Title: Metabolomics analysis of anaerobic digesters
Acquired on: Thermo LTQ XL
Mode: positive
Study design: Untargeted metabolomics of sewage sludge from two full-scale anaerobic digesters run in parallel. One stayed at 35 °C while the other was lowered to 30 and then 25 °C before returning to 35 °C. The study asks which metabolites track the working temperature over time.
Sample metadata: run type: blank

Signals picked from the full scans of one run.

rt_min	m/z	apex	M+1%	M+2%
12.60	77.071	1.6e4	-	-
12.60	96.921	8.1e3	-	-
12.60	502.372	6.9e3	-	-
12.62	193.142	7.0e3	-	-
12.63	60.057	7.3e3	-	-
12.65	286.106	5.4e4	-	-
12.65	345.170	1.8e4	-	-
12.65	328.064	8.6e3	-	-
12.66	327.069	1.2e4	-	-
12.66	192.052	7.8e3	-	-
12.66	164.131	7.3e3	-	-
12.68	289.113	2.0e4	-	-
12.69	268.097	5.4e4	-	-
12.71	64.015	2.0e5	-	-
12.71	81.987	6.4e4	-	-
12.71	286.098	2.4e4	-	-
12.71	309.099	1.8e4	-	-
12.71	324.062	1.8e4	-	-
12.71	166.116	1.0e4	-	-
12.71	324.051	9.8e3	-	-
12.72	165.109	3.0e5	-	-
12.72	130.159	2.5e5	-	-
12.72	74.096	1.7e5	-	-
12.72	104.106	1.6e4	-	-
12.72	77.071	1.5e4	-	-
12.72	270.094	1.3e4	-	-
12.72	105.042	1.0e4	-	-
12.72	199.180	9.3e3	-	-
12.74	164.106	7.5e4	-	-
12.74	80.993	1.4e4	-	-
12.74	151.096	1.1e4	-	-
12.74	66.148	1.0e4	-	-
12.74	193.142	8.6e3	-	-
12.74	89.079	6.0e3	-	-
12.75	101.070	4.6e4	-	-
12.75	288.117	3.5e4	-	-
12.75	287.108	7.5e3	-	-
12.76	525.867	7.5e3	-	-
12.76	233.078	6.8e3	-	-
12.78	601.188	8.0e3	-	-
12.79	269.100	1.2e4	-	-
12.79	268.081	6.1e3	-	-
12.81	123.091	3.4e5	-	-
12.81	268.095	1.7e4	-	-
12.81	166.112	1.7e4	-	-
12.81	370.295	1.3e4	-	-
12.81	100.112	1.2e4	-	-
12.81	168.122	1.0e4	-	-
12.81	81.044	7.3e3	-	-
12.82	164.114	6.8e4	-	-
12.82	286.108	4.4e4	-	-
12.82	286.122	4.3e4	-	-
12.82	164.118	3.1e4	-	-
12.82	146.093	2.6e4	-	-
12.82	324.062	1.6e4	-	-
12.82	324.078	1.5e4	-	-
12.82	288.121	1.3e4	-	-
12.82	164.123	1.1e4	-	-
12.84	74.096	1.8e5	-	-
12.84	467.622	9.1e3	-	-
12.85	130.059	6.7e3	-	-
12.87	326.067	8.7e4	13	-
12.87	112.895	3.3e4	-	-
12.87	167.110	1.3e4	-	-
12.87	214.083	1.1e4	-	-
12.87	117.113	6.7e3	-	-
12.87	56.049	5.5e3	-	-
12.88	104.107	1.5e4	-	-
12.88	553.206	1.2e4	-	-
12.88	164.125	8.7e3	-	-
12.88	281.189	6.9e3	-	-
12.90	150.094	2.2e4	-	-
12.90	286.099	2.1e4	-	-
12.91	178.125	5.8e4	-	-
12.91	158.985	1.3e4	-	-
12.93	165.109	3.0e5	-	-
12.93	64.015	2.0e5	-	-
12.93	268.091	5.7e3	-	-
12.94	80.993	1.1e4	-	-
12.94	105.042	9.9e3	-	-
12.96	268.098	4.1e4	-	-
12.96	289.113	2.0e4	-	-
12.96	243.287	9.6e3	-	-
12.96	198.950	6.2e3	-	-
12.97	414.321	1.4e4	-	-
12.97	269.097	1.3e4	-	-
12.97	419.276	9.9e3	-	-
12.97	411.321	8.7e3	-	-
12.97	525.867	8.2e3	-	-
12.97	83.060	6.8e3	-	-
13.00	326.067	5.8e4	-	-
13.00	286.128	2.0e4	-	-
13.00	217.049	5.7e3	-	-
13.02	467.123	1.1e4	-	-
13.03	286.044	9.7e3	-	-
13.05	593.201	8.1e3	-	-
13.06	164.079	2.3e4	-	-
13.06	164.140	2.0e4	-	-
13.06	286.091	1.2e4	-	-
13.06	114.892	1.2e4	-	-
13.06	270.093	1.1e4	-	-
13.06	455.347	1.0e4	-	-
13.08	302.305	1.1e4	-	-
13.08	365.093	7.4e3	-	-
13.08	286.086	7.1e3	-	-
13.09	164.106	6.8e4	-	-
13.09	222.152	1.7e4	-	-
13.09	164.092	9.7e3	-	-
13.09	355.990	5.0e3	-	-
13.11	165.109	3.2e5	-	-
13.11	104.107	2.1e4	-	-
13.11	146.099	1.3e4	-	-
13.11	193.144	9.6e3	-	-
13.12	158.996	5.3e4	-	-
13.12	399.998	1.0e4	-	-
13.14	120.966	2.0e4	-	-
13.14	480.280	7.7e3	-	-
13.17	268.098	3.2e4	-	-
13.17	146.094	1.8e4	-	-
13.17	114.091	1.5e4	-	-
13.17	553.207	9.7e3	-	-
13.17	90.091	6.7e3	-	-
13.17	100.112	6.0e3	-	-
13.20	130.159	2.6e5	-	-
13.20	326.067	5.8e4	-	-
13.20	286.183	1.1e4	-	-
13.20	155.154	8.8e3	-	-
13.20	281.189	8.3e3	-	-
13.20	278.955	7.8e3	-	-
13.20	109.076	7.5e3	-	-
13.20	82.970	5.7e3	-	-
13.21	435.251	1.8e4	-	-
13.21	277.104	9.3e3	-	-
13.23	178.125	5.0e4	-	-
13.23	419.276	9.2e3	-	-
13.23	98.975	9.0e3	-	-
13.23	256.939	8.0e3	-	-
13.23	263.178	6.7e3	-	-
13.24	192.141	1.3e5	7	-
13.24	164.105	7.1e4	-	-
13.24	146.093	2.4e4	-	-
13.24	195.122	8.5e3	-	-
13.24	324.061	8.3e3	-	-
13.24	450.219	7.9e3	-	-
13.26	74.096	2.0e5	-	-
13.26	184.045	1.2e4	-	-
13.26	370.331	8.2e3	-	-
13.26	310.091	5.7e3	-	-
13.27	286.108	4.2e4	-	-
13.29	164.106	1.1e5	-	-
13.29	326.067	5.3e4	-	-
13.29	286.122	3.2e4	-	-
13.29	167.110	1.9e4	-	-
13.29	151.096	1.3e4	-	-
13.29	324.079	1.0e4	-	-
13.30	130.159	2.8e5	-	-
13.30	166.112	2.6e4	-	-
13.30	77.071	2.2e4	-	-
13.30	324.076	1.7e4	-	-
13.30	411.321	9.9e3	-	-
13.30	502.373	7.7e3	-	-
13.30	149.022	6.9e3	-	-
13.30	146.980	6.6e3	-	-
13.32	286.130	1.4e4	-	-
13.32	114.893	1.1e4	-	-
13.32	309.098	8.4e3	-	-
13.33	268.096	2.9e4	-	-
13.33	163.132	8.4e3	-	-
13.33	98.975	8.4e3	-	-
13.33	306.263	6.7e3	-	-
13.35	101.071	4.8e4	-	-
13.35	183.047	1.2e4	-	-
13.35	194.117	5.9e3	-	-
13.36	112.896	2.6e4	-	-
13.36	80.993	1.3e4	-	-
13.38	178.125	5.2e4	-	-
13.38	165.107	2.2e4	-	-
13.38	193.142	9.2e3	-	-
13.38	311.095	6.3e3	-	-
13.39	140.001	2.0e5	-	-
13.39	64.015	1.9e5	-	-
13.40	324.061	1.3e4	-	-
13.42	158.996	2.8e5	-	-
13.43	98.975	4.1e4	-	-
13.43	241.528	2.3e4	-	-
13.43	316.001	1.9e4	-	-
13.43	158.154	6.0e3	-	-
13.45	183.047	5.0e4	17	-
13.45	277.477	1.8e4	-	-
13.45	200.028	1.7e4	-	-
13.45	207.159	1.4e4	-	-
13.45	320.523	1.2e4	-	-
13.45	208.557	1.0e4	-	-
13.45	223.010	8.0e3	-	-
13.45	261.047	6.3e3	-	-
13.46	287.116	1.9e5	-	-
13.46	305.087	1.7e4	-	-
13.46	192.052	1.5e4	-	-
13.46	151.096	9.5e3	-	-
13.48	358.012	1.5e4	-	-
13.48	202.019	1.5e4	-	-
13.48	192.544	1.3e4	-	-
13.48	177.006	9.5e3	-	-
13.48	243.287	9.0e3	-	-
13.49	268.098	2.7e4	-	-
13.49	185.021	9.9e3	-	-
13.49	345.170	8.4e3	-	-
13.51	164.171	3.1e4	-	-
13.51	183.061	1.4e4	-	-
13.51	80.993	1.3e4	-	-
13.51	139.998	8.2e3	-	-
13.51	284.085	7.3e3	-	-
13.52	158.012	1.9e5	-	-
13.52	200.019	3.5e4	-	-
13.52	200.028	3.2e4	-	-
13.52	286.122	2.2e4	-	-
13.52	81.520	1.8e4	-	-
13.52	168.122	1.1e4	-	-
13.54	191.022	6.7e3	-	-
13.55	384.081	5.3e4	-	-
13.55	218.974	9.3e3	-	-
13.55	69.044	8.3e3	-	-
13.55	242.030	6.9e3	-	-
13.57	130.159	2.1e5	-	-
13.57	256.950	1.8e4	-	-
13.57	197.955	1.0e4	-	-
13.57	482.049	7.1e3	-	-
13.57	455.347	7.0e3	-	-
13.57	139.989	6.3e3	-	-
13.60	98.975	4.4e4	-	-
13.60	200.018	3.1e4	-	-
13.60	222.005	1.5e4	-	-
13.60	200.009	1.2e4	-	-
13.61	164.106	1.1e5	-	-
13.61	288.117	2.9e4	-	-
13.61	112.896	1.4e4	-	-
13.61	200.042	1.3e4	-	-
13.63	164.105	5.6e4	-	-
13.63	255.990	1.0e4	-	-
13.63	82.970	7.1e3	-	-
13.63	98.000	6.5e3	-	-
13.64	289.113	1.6e4	-	-
13.66	325.073	3.8e4	-	-
13.66	139.990	1.4e4	-	-
13.66	164.079	1.4e4	-	-
13.66	261.047	8.9e3	-	-
13.66	162.989	6.7e3	-	-
13.66	130.058	6.7e3	-	-
13.67	90.525	1.2e4	-	-
13.67	193.144	1.1e4	-	-
13.67	158.986	1.1e4	-	-
13.67	256.946	9.4e3	-	-
13.70	158.985	2.1e4	-	-
13.70	143.994	1.1e4	-	-
13.70	370.295	1.1e4	-	-
13.70	480.279	9.4e3	-	-
13.70	305.588	7.7e3	-	-
13.70	105.042	7.7e3	-	-
13.72	240.999	1.5e4	-	-
13.75	158.012	1.8e5	-	-
13.75	178.125	4.2e4	-	-
13.75	398.001	9.0e3	-	-
13.76	200.013	1.5e4	-	-
13.76	278.955	1.2e4	-	-
13.76	222.151	8.1e3	-	-
13.78	200.019	2.7e4	-	-
13.78	286.107	2.2e4	-	-
13.78	268.103	1.6e4	-	-
13.78	228.001	1.0e4	-	-
13.78	183.548	8.8e3	-	-
13.78	365.157	8.3e3	-	-
13.79	151.096	2.0e4	-	-
13.79	146.980	1.0e4	-	-
13.79	191.022	9.4e3	-	-
13.79	324.061	9.3e3	-	-
13.79	286.098	8.7e3	-	-
13.79	130.058	6.1e3	-	-
13.80	166.116	1.9e4	-	-
13.80	355.991	1.1e4	-	-
13.80	139.992	7.9e3	-	-
13.82	77.071	2.1e4	-	-
13.82	118.086	2.0e4	-	-
13.82	286.123	1.3e4	-	-
13.82	609.175	8.0e3	-	-
13.83	77.004	6.2e3	-	-
13.85	59.061	2.1e4	-	-
13.85	124.086	2.0e4	-	-
13.85	192.544	1.4e4	-	-
13.85	139.994	6.0e3	-	-
13.86	114.091	1.9e4	-	-
13.86	324.061	1.2e4	-	-
13.86	164.123	1.1e4	-	-
13.86	163.968	1.1e4	-	-
13.86	197.955	1.1e4	-	-
13.86	199.180	1.0e4	-	-
13.86	185.021	9.7e3	-	-
13.86	357.989	8.1e3	-	-
13.88	164.080	2.3e4	-	-
13.88	158.983	1.3e4	-	-
13.88	164.092	1.0e4	-	-
13.88	290.512	9.2e3	-	-
13.89	164.140	2.3e4	-	-
13.89	288.117	1.9e4	-	-
13.89	228.493	1.4e4	-	-
13.89	131.162	9.6e3	-	-
13.89	172.907	6.4e3	-	-
13.89	271.047	5.7e3	-	-
13.91	402.047	1.1e4	-	-
13.91	105.042	7.3e3	-	-
13.92	158.153	6.8e3	-	-
13.94	286.108	2.5e4	-	-
13.94	277.104	8.0e3	-	-
13.94	207.159	6.5e3	-	-
13.95	59.053	6.0e3	-	-
13.97	158.996	3.1e5	-	-
13.97	98.975	2.5e4	-	-
13.97	289.114	7.1e3	-	-
13.97	149.117	6.8e3	-	-
13.98	200.027	4.2e4	-	-
13.98	164.103	3.8e4	-	-
13.98	200.019	3.6e4	23	-
13.98	164.079	1.6e4	-	-
14.00	166.114	2.0e4	-	-
14.00	168.122	9.3e3	-	-
14.01	199.001	4.2e4	-	-
14.01	118.086	2.2e4	-	-
14.01	146.099	1.9e4	-	-
14.01	81.520	1.1e4	-	-
14.01	114.892	6.9e3	-	-
14.01	269.100	6.7e3	-	-
14.01	391.223	6.6e3	-	-
14.03	218.974	1.0e4	-	-
14.03	60.057	9.3e3	-	-
14.03	82.970	8.7e3	-	-
14.03	260.957	7.5e3	-	-
14.04	256.947	1.5e4	-	-
14.04	163.132	8.7e3	-	-
14.04	232.929	6.9e3	-	-
14.04	102.033	6.2e3	-	-
14.06	326.067	2.7e4	-	-
14.06	207.159	9.7e3	-	-
14.06	198.483	9.0e3	-	-
14.06	222.151	8.0e3	-	-
14.06	281.188	6.9e3	-	-
14.07	175.001	1.4e4	-	-
14.07	261.047	1.2e4	-	-
14.07	277.105	6.7e3	-	-
14.07	302.305	6.6e3	-	-
14.09	201.026	1.5e5	-	-
14.09	157.974	1.5e4	-	-
14.09	191.022	9.0e3	-	-
14.10	419.276	1.1e4	-	-
14.12	320.978	1.3e4	-	-
14.12	370.295	1.1e4	-	-
14.12	324.061	1.1e4	-	-
14.12	166.116	8.6e3	-	-
14.12	100.112	8.0e3	-	-
14.13	228.493	1.5e4	-	-
14.13	120.966	1.1e4	-	-
14.13	299.986	6.0e3	-	-
14.15	59.047	1.0e4	-	-
14.16	112.895	1.6e4	-	-
14.16	192.544	1.2e4	-	-
14.16	185.021	9.5e3	-	-
14.16	124.087	9.4e3	-	-
14.16	139.999	7.1e3	-	-
14.16	256.956	6.5e3	-	-
14.18	158.996	3.6e5	-	-
14.18	158.012	2.0e5	-	-
14.18	200.028	2.6e4	-	-
14.18	286.107	1.9e4	-	-
14.18	354.907	7.2e3	-	-
14.18	259.060	6.8e3	-	-
14.18	139.986	6.3e3	-	-
14.19	146.093	3.0e4	-	-
14.19	104.107	1.8e4	-	-
14.19	146.099	9.8e3	-	-
14.19	83.060	7.0e3	-	-
14.21	325.073	3.2e4	-	-
14.21	166.112	2.0e4	-	-
14.21	355.991	9.0e3	-	-
14.21	164.129	8.5e3	-	-
14.22	326.068	1.9e4	-	-
14.22	271.539	1.0e4	-	-
14.22	159.015	7.6e3	-	-
14.22	81.520	7.1e3	-	-
14.24	98.975	3.5e4	-	-
14.24	200.996	1.9e4	-	-
14.24	256.949	1.7e4	-	-
14.24	139.989	1.4e4	-	-
14.24	200.013	1.3e4	-	-
14.24	167.963	1.2e4	-	-
14.24	155.154	9.9e3	-	-
14.25	237.944	9.5e3	-	-
14.27	523.302	1.9e4	-	-
14.27	286.121	1.6e4	-	-
14.27	200.031	1.2e4	-	-
14.27	463.302	1.1e4	-	-
14.27	164.140	1.0e4	-	-
14.27	157.998	9.7e3	-	-
